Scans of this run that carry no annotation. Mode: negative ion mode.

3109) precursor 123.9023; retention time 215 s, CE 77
41.0146/27
82.0302/12
82.0417/16
115.8639/8
123.9021/100

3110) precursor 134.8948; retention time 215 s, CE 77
70.3577/4
99.9259/14
104.5554/5
134.8945/100

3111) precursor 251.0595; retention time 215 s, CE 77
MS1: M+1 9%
85.8853/55
137.8366/59
142.0551/55
150.0189/80
151.0268/100

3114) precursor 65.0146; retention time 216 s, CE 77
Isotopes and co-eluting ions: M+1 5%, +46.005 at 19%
64.0071/3
65.0147/100

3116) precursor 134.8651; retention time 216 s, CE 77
58.9134/1
99.9258/4
134.8658/100

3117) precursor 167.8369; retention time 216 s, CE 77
59.4752/8
78.0348/9
95.1785/7
132.8681/100
167.8361/10

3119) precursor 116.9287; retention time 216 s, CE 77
50.6769/3
99.9258/42
116.9287/100

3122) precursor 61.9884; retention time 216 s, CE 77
45.9935/7
61.9885/100

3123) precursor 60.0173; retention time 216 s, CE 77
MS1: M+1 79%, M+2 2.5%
59.9855/1
60.0173/100

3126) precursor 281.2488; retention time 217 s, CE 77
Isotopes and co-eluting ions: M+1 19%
263.4642/11
281.2486/100

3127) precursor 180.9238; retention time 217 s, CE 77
64.0431/12
70.9990/12
83.0253/100
84.9842/11
180.9230/13

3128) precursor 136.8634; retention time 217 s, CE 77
51.0253/4
58.0466/5
59.0142/5
92.9771/4
136.8629/100

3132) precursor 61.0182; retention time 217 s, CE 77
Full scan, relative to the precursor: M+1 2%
61.0182/100

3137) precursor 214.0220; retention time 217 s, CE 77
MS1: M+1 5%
51.0722/63
56.2257/76
57.8759/65
66.7710/72
102.8442/100
130.0364/67
161.7740/81

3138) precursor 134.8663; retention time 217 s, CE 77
41.9982/1
99.9260/3
102.0036/1
130.0155/1
134.8656/100

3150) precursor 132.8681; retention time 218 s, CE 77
49.1630/1
50.3251/1
65.0147/3
106.0409/2
132.8682/100

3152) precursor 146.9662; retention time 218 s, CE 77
61.9885/100
71.0504/9
76.9510/5
82.9415/5

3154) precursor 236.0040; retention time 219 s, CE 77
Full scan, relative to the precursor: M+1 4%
59.0141/11
61.9887/9
151.0263/100
177.0920/7

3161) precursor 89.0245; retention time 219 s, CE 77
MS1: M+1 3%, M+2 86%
43.0190/75
47.8688/19
51.4179/19
53.8260/20
57.1037/20
89.0245/100

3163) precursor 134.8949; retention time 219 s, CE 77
69.0772/5
99.9261/18
134.8945/100

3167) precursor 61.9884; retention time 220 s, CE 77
45.9935/6
61.9885/100

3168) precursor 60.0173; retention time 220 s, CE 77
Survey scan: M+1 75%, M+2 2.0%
60.0173/100

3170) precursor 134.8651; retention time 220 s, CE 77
99.9262/4
120.0875/1
122.9089/1
134.8657/100

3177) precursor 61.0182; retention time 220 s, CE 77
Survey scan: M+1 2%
61.0182/100

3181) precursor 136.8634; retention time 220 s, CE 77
42.9966/4
46.9829/4
53.0038/5
82.9587/5
99.9266/6
136.8630/100

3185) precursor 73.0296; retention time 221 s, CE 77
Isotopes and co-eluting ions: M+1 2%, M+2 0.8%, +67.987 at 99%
41.0492/2
73.0297/100

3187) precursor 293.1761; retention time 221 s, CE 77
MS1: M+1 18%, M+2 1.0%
50.0110/2
71.0142/4
96.9604/5
104.0100/2
142.0034/2
192.1161/6
193.1612/3
220.1471/46
221.1550/100
236.1057/62
236.1337/4
256.0135/2
274.8800/4
293.1804/5

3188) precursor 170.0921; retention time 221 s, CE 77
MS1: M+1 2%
72.0092/38
134.8660/37
153.0659/100
170.0922/46

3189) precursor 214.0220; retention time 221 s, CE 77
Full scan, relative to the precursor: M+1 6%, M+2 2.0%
51.3075/100
65.7341/93
89.2949/88

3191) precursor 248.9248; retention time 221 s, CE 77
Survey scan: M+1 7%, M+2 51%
75.8778/12
151.0266/100
248.9259/24

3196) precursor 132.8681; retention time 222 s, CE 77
65.0144/3
132.8681/100

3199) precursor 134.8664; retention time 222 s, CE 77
99.9260/6
132.1024/2
134.8657/100

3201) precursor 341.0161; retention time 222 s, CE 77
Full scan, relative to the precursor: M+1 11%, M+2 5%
78.3797/7
83.7378/7
142.1089/8
151.0262/100
260.0302/8

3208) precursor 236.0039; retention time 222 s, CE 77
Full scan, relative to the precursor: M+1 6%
59.0140/14
151.0265/100
192.1175/12

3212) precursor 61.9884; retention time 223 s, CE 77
45.9935/6
61.9885/100

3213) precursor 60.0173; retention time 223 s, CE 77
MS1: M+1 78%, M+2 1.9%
60.0173/100

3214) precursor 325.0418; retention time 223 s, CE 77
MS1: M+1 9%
65.9990/3
79.9577/3
108.0210/8
151.0264/100
183.0116/3
183.9263/2
299.7684/3

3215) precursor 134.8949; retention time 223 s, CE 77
99.9261/12
129.0700/5
134.8947/100

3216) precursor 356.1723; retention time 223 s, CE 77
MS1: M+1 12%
52.0265/87
55.1577/88
60.6300/100
90.1713/90

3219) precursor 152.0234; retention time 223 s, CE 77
41.9986/76
43.0019/17
65.9986/13
108.0209/31
109.0246/100

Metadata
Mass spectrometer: Thermo Orbitrap Exploris 240
Preparation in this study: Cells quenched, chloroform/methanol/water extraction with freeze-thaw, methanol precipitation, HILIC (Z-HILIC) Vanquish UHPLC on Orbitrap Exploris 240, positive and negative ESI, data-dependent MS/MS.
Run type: pooled QC
This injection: material: Bacterial cells
Study: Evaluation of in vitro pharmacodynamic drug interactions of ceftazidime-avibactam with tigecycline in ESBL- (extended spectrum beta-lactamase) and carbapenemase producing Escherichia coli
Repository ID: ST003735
